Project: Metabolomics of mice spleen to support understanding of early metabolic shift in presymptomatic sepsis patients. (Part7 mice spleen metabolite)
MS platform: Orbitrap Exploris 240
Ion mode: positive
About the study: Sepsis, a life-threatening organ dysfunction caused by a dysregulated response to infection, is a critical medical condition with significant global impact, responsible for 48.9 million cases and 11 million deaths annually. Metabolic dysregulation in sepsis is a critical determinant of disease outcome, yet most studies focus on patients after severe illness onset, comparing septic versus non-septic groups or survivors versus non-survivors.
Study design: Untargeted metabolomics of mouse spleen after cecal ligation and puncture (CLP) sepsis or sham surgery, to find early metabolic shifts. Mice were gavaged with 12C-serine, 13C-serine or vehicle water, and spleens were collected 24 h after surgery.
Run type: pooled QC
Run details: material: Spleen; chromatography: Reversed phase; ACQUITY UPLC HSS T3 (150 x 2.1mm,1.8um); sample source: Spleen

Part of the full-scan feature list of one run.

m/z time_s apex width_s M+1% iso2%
726.387 400 5.2e5 3 - -
362.211 400 5.0e5 2 - -
771.303 400 4.6e5 3 - -
887.840 400 4.3e5 5 - -
679.867 400 4.2e5 3 43 -
726.638 400 4.0e5 3 - -
443.250 400 3.9e5 3 - -
73.703 400 3.3e5 3 - -
546.280 400 3.0e5 3 - -
308.160 401 2.9e6 3 - -
375.202 401 2.2e6 3 23 -
956.816 401 2.1e6 3 133 -
290.150 401 1.8e6 3 - -
566.276 401 1.2e6 3 51 -
720.395 401 5.8e5 3 - -
510.328 401 4.3e5 3 - -
719.897 401 3.9e5 3 - -
560.844 401 3.7e5 3 - -
207.057 401 2.8e5 3 - -
813.679 401 2.6e6 3 68 -
918.473 401 2.5e6 3 154 -
689.859 401 2.3e6 3 - -
267.168 401 1.3e6 3 - -
710.905 401 1.3e6 3 90 -
651.346 401 1.1e6 3 - -
590.968 401 1.0e6 3 113 -
651.545 401 9.6e5 3 - -
720.146 401 9.4e5 3 - -
609.656 401 8.0e5 3 111 -
261.144 401 8.0e5 3 - -
651.145 401 5.8e5 3 - -
602.832 401 5.7e5 3 - -
474.272 401 4.9e5 3 88 -
159.092 401 4.3e5 3 - -
819.424 401 4.2e5 2 - -
466.272 401 3.7e5 3 - -
416.248 401 3.3e5 2 - -
435.259 402 2.5e6 3 - -
241.094 402 2.4e6 3 - -
160.075 402 1.8e6 3 - -
